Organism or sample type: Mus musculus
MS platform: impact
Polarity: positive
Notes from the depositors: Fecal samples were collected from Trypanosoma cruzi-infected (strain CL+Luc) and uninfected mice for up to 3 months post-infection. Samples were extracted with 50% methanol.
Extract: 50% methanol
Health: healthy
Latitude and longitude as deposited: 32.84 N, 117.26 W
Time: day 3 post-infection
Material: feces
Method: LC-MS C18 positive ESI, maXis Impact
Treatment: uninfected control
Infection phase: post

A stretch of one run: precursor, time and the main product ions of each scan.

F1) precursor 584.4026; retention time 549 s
# m/z  relative abundance
89.0652  0.18
99.0850  0.19
115.0789  0.21
117.0954  0.60
133.0898  0.38
175.1369  0.59
177.1145  0.22
186.1278  0.20
233.1776  0.28
313.1975  0.19
319.1766  0.36
331.2120  0.35
371.2433  0.35
377.2156  0.30
380.2478  0.18
389.2536  1.00
390.2554  0.24
432.2708  0.35
435.2601  0.29
447.2933  0.73
490.3113  0.25
490.8207  0.19
493.2953  0.30
505.3357  0.58
506.3373  0.20
551.3398  0.30
563.3823  0.51
582.3666  0.20

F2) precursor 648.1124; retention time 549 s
# m/z  relative abundance
87.0492  0.31
89.0652  0.33
99.0844  0.44
115.0796  0.34
117.0953  1.00
133.0900  0.71
157.1267  0.35
175.1358  0.72
177.1160  0.34
233.1775  0.29
361.2213  0.30
389.2493  0.29
405.2494  0.28
419.2603  0.25
435.2558  0.24
447.2949  0.36
463.2879  0.24
477.3055  0.26
505.3335  0.30
579.3704  0.31
593.3871  0.26
595.3640  0.25
609.3828  0.31
623.3996  0.31
637.4095  0.39
644.7538  0.33
645.0903  0.47
645.4210  0.25

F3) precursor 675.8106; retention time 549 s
# m/z  relative abundance
89.0640  0.38
99.0843  0.35
115.0806  0.30
117.0950  1.00
133.0898  0.61
157.1259  0.51
175.1354  0.90
177.1167  0.31
233.1780  0.38
313.2003  0.26
331.2113  0.27
389.2507  0.70
447.2983  0.58
455.2762  0.24
481.2650  0.33
484.2944  0.25
491.3155  0.25
505.3361  0.71
539.3072  0.35
549.3616  0.27
563.3746  0.49
597.3480  0.28
621.4158  0.55
649.7618  0.31
655.3874  0.28
673.4363  0.60
673.7711  0.64
674.1018  0.53

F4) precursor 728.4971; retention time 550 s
# m/z  relative abundance
87.0489  0.02
99.0855  0.03
115.0791  0.02
117.0951  0.09
133.0904  0.02
157.1076  0.03
157.1240  0.02
175.1360  0.07
186.1275  0.05
233.1766  0.03
313.1998  0.03
331.2116  0.03
371.2427  0.02
389.2525  0.09
390.2541  0.02
429.2818  0.01
445.2781  0.01
447.2932  0.11
448.2953  0.03
505.3349  0.09
506.3386  0.03
563.3755  0.08
564.3809  0.02
621.4198  0.07
622.4180  0.02
679.4599  0.06
680.4606  0.02
728.4988  1.00

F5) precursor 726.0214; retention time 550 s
# m/z  relative abundance
87.0492  0.20
99.0846  0.19
108.0897  0.17
115.0800  0.33
117.0953  1.00
133.0894  0.27
157.1097  0.19
157.1265  0.48
175.1364  0.88
177.1161  0.15
186.1273  0.33
215.1468  0.20
233.1768  0.48
313.2010  0.28
331.2118  0.22
371.2424  0.20
389.2519  0.73
390.2550  0.15
447.2938  0.92
448.2960  0.22
505.3351  0.86
506.3405  0.19
563.3759  0.58
564.3813  0.22
621.4182  0.54
622.4211  0.18
679.4587  0.39
722.8060  0.18

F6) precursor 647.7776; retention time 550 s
# m/z  relative abundance
87.0486  0.27
89.0648  0.32
99.0848  0.28
115.0805  0.33
117.0946  1.00
133.0894  0.61
157.1257  0.41
175.1363  0.68
177.1171  0.46
233.1794  0.23
331.2085  0.22
377.2162  0.23
389.2505  0.46
391.2337  0.27
393.2083  0.22
421.2450  0.22
433.2755  0.26
435.2560  0.22
447.2924  0.54
505.3354  0.34
563.3732  0.25
579.3686  0.24
621.4116  0.30
623.3915  0.25
625.3794  0.22
637.4139  0.37
644.7505  0.33
645.0927  0.28

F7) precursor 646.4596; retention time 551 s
# m/z  relative abundance
87.0494  0.40
89.0645  0.32
99.0851  0.43
115.0800  0.49
117.0951  1.00
133.0897  0.91
157.1258  0.56
175.1367  0.88
177.1148  0.54
233.1784  0.53
389.2520  0.61
393.2116  0.39
405.2468  0.27
433.2771  0.30
440.2663  0.26
447.2904  0.70
477.3030  0.28
505.3332  0.50
563.3784  0.57
567.3382  0.29
621.4180  0.42
643.1672  0.36
643.4117  0.48
644.0778  0.34
644.4186  0.31
644.7497  0.47

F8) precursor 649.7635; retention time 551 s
# m/z  relative abundance
87.0490  0.04
89.0653  0.07
99.0850  0.05
115.0789  0.05
117.0949  0.14
133.0904  0.09
144.0796  0.04
157.1257  0.03
175.1364  0.09
177.1157  0.07
233.1790  0.03
331.2071  0.04
371.2442  0.04
375.2372  0.04
389.2519  0.08
393.2150  0.03
411.2501  0.04
433.2752  0.04
447.2932  0.11
491.3179  0.04
505.3344  0.10
535.3475  0.04
563.3793  0.06
621.4180  0.05
625.3796  0.04
637.4116  0.03
647.4116  0.03
649.7635  1.00

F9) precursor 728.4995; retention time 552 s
# m/z  relative abundance
87.0487  0.01
99.0858  0.03
115.0801  0.02
117.0952  0.08
133.0909  0.02
157.1081  0.03
157.1250  0.03
175.1370  0.06
186.1281  0.04
215.1489  0.01
233.1780  0.04
313.2004  0.03
331.2115  0.03
371.2419  0.02
389.2530  0.08
390.2535  0.01
447.2932  0.10
448.2974  0.02
503.3221  0.02
505.3362  0.09
506.3414  0.02
563.3776  0.07
564.3763  0.03
621.4213  0.06
622.4219  0.02
679.4624  0.05
680.4669  0.02
728.4994  1.00

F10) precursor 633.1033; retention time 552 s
# m/z  relative abundance
87.0503  0.25
89.0651  0.37
99.0835  0.40
115.0807  0.33
117.0953  1.00
133.0905  0.67
157.1268  0.41
175.1365  0.70
177.1163  0.32
233.1772  0.37
331.2090  0.29
377.2187  0.26
389.2516  0.53
419.2622  0.28
433.2796  0.28
447.2902  0.47
463.2876  0.25
477.3004  0.25
505.3344  0.29
535.3446  0.24
563.3785  0.34
565.3625  0.24
579.3726  0.33
621.4182  0.28
623.4042  0.26
630.0781  0.39
630.4166  0.32
630.7487  0.27

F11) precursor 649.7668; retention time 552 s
# m/z  relative abundance
89.0655  0.05
99.0848  0.05
115.0801  0.05
117.0956  0.16
133.0905  0.07
144.0804  0.05
157.1251  0.05
175.1367  0.11
177.1169  0.05
186.1285  0.03
233.1778  0.04
313.2027  0.05
331.2096  0.05
371.2433  0.03
389.2532  0.11
393.2104  0.07
411.2523  0.05
440.2698  0.05
447.2933  0.13
451.2535  0.04
505.3373  0.12
527.3324  0.04
563.3748  0.11
564.3821  0.04
567.3348  0.05
621.4196  0.07
625.3768  0.06
649.7638  1.00

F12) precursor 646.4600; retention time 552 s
# m/z  relative abundance
87.0492  0.34
89.0649  0.25
99.0848  0.26
115.0794  0.28
117.0954  1.00
133.0905  0.57
157.1271  0.27
175.1371  0.75
177.1161  0.31
233.1774  0.36
313.2032  0.22
371.2395  0.23
389.2538  0.69
393.2104  0.45
440.2692  0.29
447.2942  0.81
448.2992  0.22
451.2495  0.23
498.3119  0.22
505.3345  0.84
563.3770  0.59
567.3347  0.30
621.4200  0.43
625.3768  0.40
643.4149  0.37
644.0858  0.35
644.4160  0.43
644.7553  0.41

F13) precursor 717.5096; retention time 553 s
# m/z  relative abundance
87.0487  0.20
99.0845  0.21
108.0910  0.23
115.0796  0.34
117.0952  1.00
133.0900  0.25
157.1099  0.12
157.1261  0.27
175.1378  0.51
177.1188  0.14
186.1273  0.13
233.1787  0.42
313.2019  0.17
331.2127  0.19
371.2429  0.11
389.2520  0.35
447.2920  0.41
448.2992  0.11
503.3205  0.13
505.3370  0.44
563.3761  0.34
564.3829  0.16
621.4222  0.27
664.4368  0.14
679.4633  0.24
713.8074  0.45
714.1406  0.32
714.4741  0.13

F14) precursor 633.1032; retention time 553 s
# m/z  relative abundance
87.0498  0.35
89.0647  0.36
99.0853  0.42
115.0804  0.43
117.0957  0.93
133.0903  0.55
157.1251  0.33
175.1365  0.81
177.1168  0.41
233.1782  0.31
313.2020  0.33
349.1851  0.31
375.2408  0.23
389.2503  0.78
407.2294  0.35
433.2770  0.30
447.2923  1.00
448.2943  0.30
449.2762  0.23
477.3039  0.22
491.3209  0.31
505.3348  0.92
523.3090  0.40
549.3632  0.21
563.3777  0.63
581.3494  0.27
621.4178  0.50
630.0819  0.28

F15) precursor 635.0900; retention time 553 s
# m/z  relative abundance
87.0490  0.04
89.0651  0.05
99.0847  0.04
117.0961  0.15
133.0900  0.06
157.1259  0.04
175.1368  0.10
177.1161  0.03
233.1768  0.05
313.2018  0.04
331.2117  0.04
349.1855  0.06
375.2384  0.03
389.2537  0.09
407.2271  0.03
418.2568  0.04
447.2924  0.14
476.2979  0.03
491.3169  0.03
505.3338  0.11
506.3391  0.03
523.3077  0.04
563.3786  0.08
581.3535  0.04
621.4156  0.07
632.1580  0.05
632.4061  0.06
635.0880  1.00

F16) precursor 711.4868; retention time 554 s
# m/z  relative abundance
87.0490  0.30
89.0640  0.36
99.0850  0.44
115.0803  0.45
117.0954  1.00
133.0900  0.66
144.0812  0.25
157.1261  0.49
175.1367  0.79
177.1161  0.42
233.1765  0.36
377.2203  0.21
393.2131  0.23
449.2750  0.23
493.2989  0.20
507.3126  0.19
579.3721  0.21
609.3845  0.18
623.3959  0.23
639.3958  0.18
653.4107  0.21
667.4266  0.24
681.4384  0.20
695.4517  0.26
707.7971  0.21
708.1325  0.43
708.4689  0.41
709.4703  0.24

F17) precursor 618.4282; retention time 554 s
# m/z  relative abundance
87.0491  0.32
99.0856  0.34
115.0796  0.33
117.0957  1.00
133.0905  0.47
144.0809  0.25
157.1256  0.37
175.1365  0.58
177.1167  0.32
233.1798  0.28
313.2008  0.33
361.2222  0.25
389.2520  0.52
391.2323  0.22
405.2471  0.24
419.2592  0.24
433.2755  0.24
447.2941  0.51
449.2693  0.26
477.3050  0.29
505.3369  0.56
507.3170  0.31
535.3459  0.26
537.3304  0.25
549.3627  0.29
563.3771  0.36
615.4067  0.35
615.7439  0.31

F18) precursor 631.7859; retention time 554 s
# m/z  relative abundance
87.0501  0.28
89.0653  0.22
99.0858  0.35
115.0803  0.32
117.0953  0.90
133.0896  0.49
157.1251  0.28
175.1366  0.82
177.1156  0.23
233.1786  0.40
313.2020  0.31
331.2099  0.38
349.1852  0.43
389.2513  0.93
407.2275  0.31
433.2800  0.22
447.2906  1.00
448.2986  0.25
465.2703  0.30
476.2979  0.28
505.3324  0.80
523.3162  0.28
563.3736  0.62
581.3548  0.41
621.4171  0.59
629.4086  0.40
629.7466  0.40
630.0774  0.34

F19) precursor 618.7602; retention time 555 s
# m/z  relative abundance
87.0484  0.30
89.0647  0.46
99.0847  0.35
115.0808  0.46
117.0956  1.00
133.0902  0.67
157.1248  0.30
175.1365  0.69
177.1161  0.26
233.1764  0.42
313.2000  0.38
331.2102  0.30
363.2022  0.26
371.2442  0.23
389.2528  0.59
421.2412  0.26
433.2772  0.39
447.2939  0.81
448.2946  0.23
479.2853  0.24
491.3232  0.26
505.3341  0.66
537.3250  0.32
563.3744  0.51
595.3714  0.34
609.3790  0.31
615.4024  0.25
615.7388  0.26

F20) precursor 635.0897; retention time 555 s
# m/z  relative abundance
87.0493  0.04
99.0843  0.04
115.0800  0.04
117.0950  0.13
133.0909  0.06
157.1246  0.04
175.1354  0.11
233.1779  0.04
313.2013  0.06
331.2123  0.04
349.1852  0.08
371.2408  0.04
389.2498  0.15
407.2281  0.04
418.2556  0.05
429.2828  0.03
447.2933  0.16
448.2986  0.04
476.2986  0.05
505.3342  0.12
523.3093  0.04
534.3402  0.03
563.3742  0.11
564.3799  0.03
581.3516  0.05
621.4156  0.09
622.4186  0.04
635.0882  1.00

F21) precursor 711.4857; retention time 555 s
# m/z  relative abundance
87.0484  0.29
89.0648  0.31
99.0847  0.44
115.0796  0.43
117.0954  1.00
133.0899  0.75
144.0814  0.26
157.1252  0.39
175.1366  0.77
177.1155  0.50
188.1099  0.22
233.1776  0.33
393.2096  0.21
419.2604  0.19
451.2521  0.19
463.2856  0.19
535.3480  0.19
549.3616  0.20
581.3540  0.19
637.4113  0.22
639.3884  0.20
683.4244  0.22
695.4547  0.27
697.4314  0.20
707.7965  0.20
708.1335  0.29
708.4641  0.27
709.4683  0.19

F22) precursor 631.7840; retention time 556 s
# m/z  relative abundance
99.0842  0.23
115.0803  0.24
117.0955  0.82
133.0898  0.36
157.1259  0.22
175.1371  0.53
177.1162  0.33
233.1780  0.35
313.2019  0.35
331.2112  0.26
349.1858  0.40
371.2414  0.31
389.2516  0.87
407.2288  0.26
447.2888  1.00
465.2670  0.31
476.2941  0.27
505.3336  0.87
506.3384  0.25
523.3110  0.30
534.3377  0.30
563.3715  0.64
564.3752  0.19
581.3556  0.33
621.4136  0.61
629.4105  0.71
629.7464  0.65
630.0784  0.45

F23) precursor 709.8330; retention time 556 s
# m/z  relative abundance
87.0491  0.29
89.0642  0.32
99.0859  0.46
115.0793  0.53
117.0951  1.00
133.0900  0.78
144.0811  0.46
157.1258  0.35
175.1369  0.70
177.1153  0.36
233.1773  0.34
349.1864  0.22
389.2488  0.25
405.2494  0.22
433.2756  0.28
447.2884  0.27
463.2867  0.20
491.3117  0.25
505.3252  0.26
623.3998  0.22
637.4156  0.23
651.4285  0.22
653.4128  0.26
684.1187  0.21
707.2277  0.29
707.4622  0.74
707.7886  0.73
708.1288  0.73

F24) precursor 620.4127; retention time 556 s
# m/z  relative abundance
99.0852  0.04
115.0790  0.06
117.0947  0.14
133.0905  0.08
157.1264  0.05
175.1364  0.09
233.1783  0.04
305.1603  0.03
313.2000  0.05
331.2094  0.06
363.2010  0.06
371.2427  0.05
389.2529  0.15
396.2408  0.05
421.2407  0.05
425.2623  0.06
447.2930  0.16
448.2962  0.04
454.2827  0.06
479.2834  0.05
483.3041  0.05
505.3351  0.10
512.3221  0.04
537.3239  0.05
563.3775  0.09
564.3813  0.04
595.3686  0.07
620.4117  1.00

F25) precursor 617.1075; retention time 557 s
# m/z  relative abundance
87.0501  0.24
99.0853  0.28
115.0804  0.23
117.0951  0.70
133.0897  0.45
157.1247  0.28
175.1358  0.73
177.1152  0.25
233.1771  0.31
305.1598  0.28
313.2001  0.36
331.2120  0.34
363.2000  0.44
389.2526  0.83
396.2444  0.24
421.2444  0.34
425.2653  0.27
447.2935  1.00
454.2870  0.29
479.2819  0.29
483.3051  0.25
505.3359  0.66
537.3251  0.27
563.3772  0.53
595.3667  0.39
614.7329  0.38
615.0664  0.34
615.4013  0.30

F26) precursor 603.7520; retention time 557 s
# m/z  relative abundance
87.0493  0.24
89.0643  0.25
115.0808  0.23
117.0954  1.00
133.0905  0.26
157.1249  0.25
175.1363  0.54
233.1765  0.25
313.2004  0.34
319.1739  0.19
331.2121  0.33
371.2436  0.28
374.2291  0.20
375.2350  0.21
377.2173  0.28
389.2515  0.48
403.2476  0.21
432.2722  0.26
433.2786  0.20
435.2595  0.23
447.2927  0.70
491.3142  0.24
493.2957  0.27
505.3363  0.52
551.3382  0.30
563.3760  0.33
600.7309  0.18
601.0636  0.28

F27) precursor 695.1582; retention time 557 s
# m/z  relative abundance
87.0493  0.23
89.0652  0.37
99.0851  0.24
115.0793  0.38
117.0951  1.00
133.0905  0.65
157.1239  0.27
175.1360  0.67
177.1169  0.35
233.1790  0.39
389.2481  0.26
393.2127  0.19
419.2621  0.21
433.2758  0.22
447.2890  0.28
491.3144  0.20
505.3312  0.23
549.3621  0.19
563.3728  0.25
593.3862  0.22
621.4154  0.22
637.4149  0.32
651.4321  0.21
667.4233  0.19
683.4193  0.22
692.7868  0.20
693.1166  0.20
693.4532  0.41

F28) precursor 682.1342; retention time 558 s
# m/z  relative abundance
87.0487  0.37
89.0647  0.40
99.0849  0.45
115.0800  0.37
117.0949  1.00
133.0901  0.74
151.0904  0.23
157.1261  0.41
175.1361  0.68
177.1163  0.51
233.1780  0.35
349.1869  0.26
363.2008  0.24
391.2310  0.28
405.2467  0.22
419.2653  0.29
447.2903  0.25
449.2748  0.24
477.3028  0.26
535.3415  0.23
593.3890  0.26
637.4138  0.23
651.4291  0.24
653.4077  0.23
667.4270  0.29
678.7789  0.22
679.1117  0.37
679.4464  0.46

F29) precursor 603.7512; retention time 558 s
# m/z  relative abundance
99.0860  0.21
115.0802  0.26
117.0951  1.00
133.0891  0.40
151.0882  0.29
157.1084  0.25
157.1245  0.27
175.1355  0.65
177.1163  0.20
233.1776  0.21
313.2009  0.34
319.1757  0.28
331.2110  0.30
377.2174  0.43
389.2516  0.78
390.2528  0.19
403.2507  0.32
432.2713  0.24
433.2768  0.19
435.2617  0.30
447.2943  0.87
461.2904  0.21
490.3146  0.23
493.3023  0.30
505.3359  0.65
519.3380  0.25
551.3366  0.28
563.3755  0.57

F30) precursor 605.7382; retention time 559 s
# m/z  relative abundance
99.0852  0.04
117.0949  0.10
133.0894  0.05
151.0894  0.03
175.1375  0.06
233.1774  0.04
313.1998  0.05
319.1734  0.03
331.2118  0.05
345.2100  0.04
371.2420  0.04
374.2326  0.03
377.2175  0.05
389.2529  0.11
403.2505  0.06
432.2750  0.04
435.2567  0.04
447.2926  0.12
448.2946  0.03
461.2903  0.04
490.3152  0.03
493.2993  0.04
505.3359  0.09
519.3344  0.05
551.3399  0.05
563.3763  0.09
603.4080  0.03
605.7359  1.00

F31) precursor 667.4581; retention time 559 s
# m/z  relative abundance
87.0491  0.47
89.0648  0.43
99.0856  0.38
115.0798  0.33
117.0950  1.00
133.0900  0.64
157.1263  0.51
175.1365  0.72
177.1160  0.41
233.1775  0.37
347.2052  0.26
377.2170  0.26
405.2475  0.30
419.2654  0.26
435.2620  0.28
447.2912  0.32
449.2736  0.34
463.2896  0.33
507.3130  0.30
521.3300  0.26
535.3447  0.31
565.3583  0.26
593.3868  0.27
637.4149  0.32
651.4238  0.35
664.1013  0.37
664.4388  0.72
664.7726  0.44

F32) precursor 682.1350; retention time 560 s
# m/z  relative abundance
87.0493  0.24
89.0651  0.37
99.0852  0.36
115.0795  0.39
117.0957  1.00
133.0897  0.69
157.1277  0.35
175.1371  0.57
177.1152  0.34
233.1784  0.33
371.2391  0.20
389.2524  0.36
433.2727  0.27
437.2396  0.18
447.2932  0.44
462.2872  0.19
477.3038  0.25
491.3139  0.24
505.3358  0.45
549.3548  0.21
563.3781  0.39
607.3987  0.24
611.3649  0.18
621.4199  0.29
637.4138  0.20
665.4462  0.20
679.1160  0.25
679.4534  0.46

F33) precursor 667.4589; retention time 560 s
# m/z  relative abundance
87.0497  0.47
89.0644  0.31
99.0853  0.40
115.0799  0.49
117.0955  1.00
133.0900  0.88
157.1267  0.43
175.1372  0.63
177.1157  0.33
233.1776  0.39
389.2515  0.27
419.2638  0.25
447.2909  0.26
449.2706  0.29
477.3079  0.26
535.3444  0.26
563.3791  0.25
565.3600  0.27
593.3853  0.36
609.3846  0.27
623.3976  0.27
637.4125  0.30
651.4293  0.31
653.4086  0.27
664.1046  0.35
664.4363  0.48
664.7725  0.27
665.4423  0.27

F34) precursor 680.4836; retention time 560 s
# m/z  relative abundance
87.0488  0.27
89.0652  0.43
99.0846  0.32
115.0792  0.46
117.0953  1.00
133.0907  0.55
157.1258  0.55
175.1361  0.77
177.1156  0.35
188.1072  0.21
233.1759  0.36
389.2510  0.50
433.2678  0.33
437.2361  0.25
447.2925  0.60
462.2818  0.27
491.3098  0.24
505.3319  0.61
549.3550  0.28
563.3774  0.38
607.3958  0.29
611.3613  0.26
621.4191  0.47
669.4035  0.29
677.4109  0.27
678.1035  0.43
678.4456  0.52
678.7783  0.62

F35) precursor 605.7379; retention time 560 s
# m/z  relative abundance
99.0851  0.03
117.0952  0.08
133.0904  0.03
151.0892  0.03
175.1371  0.07
233.1773  0.04
313.1997  0.04
319.1741  0.04
331.2122  0.04
371.2428  0.04
374.2325  0.03
377.2145  0.06
389.2535  0.13
390.2583  0.03
403.2497  0.04
432.2704  0.05
435.2563  0.04
447.2937  0.16
461.2939  0.05
490.3175  0.05
493.3032  0.04
505.3356  0.11
506.3395  0.03
551.3402  0.04
563.3765  0.08
564.3826  0.04
603.4064  0.04
605.7373  1.00

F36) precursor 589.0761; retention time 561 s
# m/z  relative abundance
115.0795  0.20
117.0950  0.64
133.0911  0.24
157.1259  0.23
175.1368  0.56
233.1787  0.31
313.2001  0.36
331.2108  0.33
333.1928  0.32
371.2431  0.27
389.2553  1.00
390.2532  0.22
391.2344  0.35
410.2600  0.33
439.2807  0.25
447.2932  0.90
448.2970  0.26
468.3013  0.28
497.3235  0.20
505.3355  0.56
506.3359  0.24
507.3170  0.27
563.3743  0.57
564.3809  0.24
565.3617  0.34
566.3619  0.20
586.0554  0.21
587.5510  0.21

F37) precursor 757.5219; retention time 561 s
# m/z  relative abundance
99.0852  0.03
115.0799  0.02
117.0954  0.10
157.1082  0.03
157.1250  0.04
175.1365  0.07
177.1184  0.02
186.1280  0.05
215.1495  0.02
233.1785  0.05
313.2013  0.03
331.2108  0.03
371.2418  0.02
389.2533  0.09
390.2563  0.02
447.2939  0.11
448.2977  0.02
505.3365  0.10
506.3386  0.02
563.3769  0.09
564.3808  0.03
621.4186  0.07
622.4223  0.03
679.4621  0.07
680.4637  0.02
737.5019  0.05
738.5046  0.02
757.5210  1.00

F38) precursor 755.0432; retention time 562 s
# m/z  relative abundance
87.0493  0.21
99.0854  0.32
108.0908  0.16
115.0793  0.29
117.0955  1.00
133.0900  0.17
157.1076  0.26
157.1254  0.37
175.1364  0.94
186.1269  0.33
233.1781  0.51
291.2193  0.16
313.2017  0.25
331.2113  0.29
371.2424  0.16
389.2528  0.75
447.2949  0.88
448.2976  0.22
505.3357  0.84
506.3375  0.21
563.3773  0.73
564.3818  0.23
621.4183  0.61
622.4250  0.24
679.4613  0.47
680.4641  0.21
737.4999  0.41
738.5039  0.16

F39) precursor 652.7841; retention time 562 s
# m/z  relative abundance
87.0492  0.31
89.0649  0.46
99.0857  0.41
115.0801  0.54
117.0945  1.00
133.0906  0.72
157.1252  0.33
175.1365  0.94
177.1154  0.51
233.1782  0.46
361.2228  0.30
389.2544  0.51
405.2445  0.29
419.2649  0.32
424.2725  0.28
447.2945  0.55
449.2736  0.28
463.2914  0.32
477.3033  0.35
505.3347  0.49
535.3472  0.33
563.3710  0.33
593.3871  0.33
637.4141  0.32
649.4284  0.52
649.7616  0.47
650.0941  0.29
650.4182  0.28

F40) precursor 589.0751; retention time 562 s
# m/z  relative abundance
115.0792  0.22
117.0954  0.74
133.0911  0.22
157.1249  0.22
175.1363  0.43
186.1281  0.27
233.1782  0.35
313.2001  0.33
331.2108  0.52
371.2431  0.33
380.2433  0.22
389.2539  0.78
391.2314  0.37
410.2568  0.22
439.2797  0.25
447.2934  1.00
448.2946  0.27
449.2759  0.32
468.3009  0.25
505.3372  0.87
506.3374  0.26
507.3138  0.28
563.3762  0.52
564.3840  0.26
565.3578  0.39
585.7193  0.49
586.3866  0.25
587.5465  0.32

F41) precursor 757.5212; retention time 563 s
# m/z  relative abundance
99.0852  0.03
115.0795  0.02
117.0954  0.09
133.0902  0.01
157.1081  0.03
157.1250  0.03
175.1363  0.06
186.1276  0.04
215.1485  0.02
233.1773  0.04
313.2012  0.02
331.2123  0.03
371.2419  0.02
389.2521  0.09
390.2573  0.02
447.2943  0.10
448.2966  0.03
505.3358  0.10
506.3398  0.03
563.3773  0.08
564.3819  0.03
621.4197  0.08
622.4187  0.03
679.4603  0.06
680.4632  0.02
737.5038  0.05
738.5041  0.02
757.5211  1.00

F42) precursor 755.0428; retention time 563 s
# m/z  relative abundance
87.0492  0.17
99.0854  0.24
115.0797  0.30
117.0953  1.00
133.0908  0.15
157.1077  0.31
157.1254  0.39
175.1365  0.76
186.1283  0.46
215.1488  0.18
233.1774  0.45
291.2191  0.18
313.1999  0.29
331.2135  0.24
371.2418  0.19
389.2532  0.69
447.2941  0.87
448.2962  0.26
505.3362  0.92
506.3385  0.21
563.3786  0.76
564.3817  0.22
621.4188  0.62
622.4208  0.21
679.4617  0.54
680.4659  0.21
737.5023  0.40
738.5073  0.19

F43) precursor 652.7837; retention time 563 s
# m/z  relative abundance
87.0492  0.21
99.0851  0.26
115.0802  0.34
117.0955  1.00
133.0903  0.49
157.1264  0.42
175.1361  0.76
177.1159  0.22
233.1776  0.38
331.2120  0.30
349.1850  0.34
389.2521  0.56
405.2464  0.24
407.2267  0.22
419.2621  0.26
433.2777  0.28
447.2941  0.66
465.2685  0.25
491.3245  0.25
505.3325  0.64
549.3616  0.25
563.3720  0.48
581.3546  0.27
593.3869  0.22
621.4130  0.28
639.3943  0.31
649.4299  0.32
649.7605  0.33

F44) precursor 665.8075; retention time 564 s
# m/z  relative abundance
87.0496  0.22
99.0856  0.24
115.0800  0.21
117.0953  0.74
133.0892  0.28
175.1369  0.55
177.1158  0.22
233.1790  0.26
313.2039  0.23
371.2359  0.22
382.2285  0.24
389.2533  0.65
393.2123  0.42
411.2507  0.24
440.2696  0.21
447.2935  0.74
469.2907  0.25
498.3112  0.27
505.3371  0.61
509.2933  0.19
527.3348  0.20
563.3777  0.48
567.3367  0.26
621.4182  0.41
625.3765  0.42
663.4321  0.93
663.7665  1.00
664.1026  0.59

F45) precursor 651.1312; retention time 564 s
# m/z  relative abundance
87.0493  0.25
89.0649  0.26
99.0843  0.25
115.0797  0.26
117.0950  1.00
133.0899  0.54
157.1247  0.35
175.1368  0.61
177.1158  0.26
233.1777  0.33
313.2023  0.23
349.1863  0.28
389.2503  0.50
407.2256  0.23
433.2794  0.28
447.2898  0.62
476.2993  0.24
505.3335  0.60
563.3738  0.52
581.3516  0.23
621.4152  0.53
639.3934  0.29
648.4381  0.31
648.6848  0.23
648.7591  0.32
648.9382  0.21
649.0991  0.40
649.4283  0.49

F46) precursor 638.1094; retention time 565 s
# m/z  relative abundance
87.0493  0.29
89.0641  0.24
99.0865  0.45
115.0798  0.23
117.0957  1.00
133.0905  0.52
157.1263  0.29
175.1366  0.61
233.1780  0.28
389.2533  0.53
391.2327  0.30
419.2616  0.24
433.2809  0.22
447.2936  0.61
477.3084  0.25
505.3402  0.48
507.3166  0.23
535.3419  0.22
549.3629  0.24
563.3748  0.45
595.3696  0.29
621.4196  0.42
634.7548  0.24
635.0867  0.31
635.4166  0.54
635.6628  0.60
635.9138  0.46
636.1631  0.33

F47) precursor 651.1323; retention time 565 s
# m/z  relative abundance
115.0799  0.35
117.0958  0.93
133.0900  0.43
144.0811  0.30
157.1264  0.37
175.1372  0.85
177.1163  0.37
233.1789  0.37
313.2018  0.34
331.2083  0.28
349.1858  0.45
389.2505  0.84
407.2282  0.29
418.2579  0.27
447.2933  1.00
465.2688  0.29
476.2975  0.30
505.3343  0.88
563.3753  0.83
581.3551  0.39
621.4183  0.59
639.3921  0.43
648.4408  0.28
648.6926  0.36
648.7586  0.77
648.9423  0.31
649.0915  0.73
649.4279  0.79

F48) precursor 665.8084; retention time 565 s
# m/z  relative abundance
99.0845  0.11
115.0797  0.16
117.0953  0.33
133.0901  0.20
157.1250  0.15
175.1365  0.24
177.1172  0.11
233.1768  0.11
331.2097  0.11
371.2414  0.12
389.2521  0.33
393.2121  0.20
411.2477  0.13
440.2716  0.13
447.2952  0.37
451.2541  0.12
469.2927  0.17
498.3134  0.12
505.3367  0.38
509.2982  0.14
563.3768  0.28
567.3368  0.16
621.4194  0.27
625.3808  0.16
639.7620  0.15
663.4348  0.89
663.7696  1.00
664.1050  0.54

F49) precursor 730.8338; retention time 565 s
# m/z  relative abundance
87.0490  0.40
89.0648  0.39
99.0856  0.47
115.0798  0.35
117.0955  1.00
133.0903  0.83
144.0813  0.27
157.1259  0.44
166.0948  0.23
175.1375  0.75
177.1155  0.43
233.1774  0.32
393.2112  0.21
447.2838  0.19
449.2728  0.19
477.3035  0.21
563.3737  0.27
567.3356  0.24
579.3725  0.21
637.4167  0.19
651.4296  0.22
681.4398  0.20
709.4728  0.23
727.1417  0.28
727.4751  0.53
727.8126  0.39
728.4949  0.54
729.0028  0.40

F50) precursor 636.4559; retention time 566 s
# m/z  relative abundance
87.0504  0.23
89.0643  0.26
99.0852  0.30
115.0793  0.27
117.0956  1.00
133.0901  0.43
157.1266  0.33
175.1363  0.72
233.1771  0.31
305.1602  0.27
313.2006  0.33
363.2028  0.24
371.2423  0.22
380.2496  0.27
389.2518  0.73
396.2453  0.24
433.2775  0.22
447.2935  0.68
454.2820  0.31
479.2859  0.30
483.3074  0.24
505.3358  0.68
563.3782  0.53
595.3658  0.40
621.4227  0.50
634.0834  0.34
634.4169  0.37
634.7537  0.38

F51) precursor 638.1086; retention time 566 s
# m/z  relative abundance
87.0495  0.25
99.0850  0.31
115.0799  0.33
117.0955  1.00
133.0904  0.47
157.1258  0.32
175.1372  0.76
177.1162  0.25
233.1784  0.36
305.1595  0.28
313.2027  0.29
331.2112  0.27
363.2014  0.46
389.2526  0.72
421.2420  0.26
425.2621  0.25
447.2936  0.79
448.2981  0.25
454.2859  0.25
479.2865  0.27
505.3357  0.78
537.3262  0.31
563.3788  0.65
595.3692  0.42
621.4182  0.64
635.4138  0.30
635.6619  0.32
635.9122  0.29
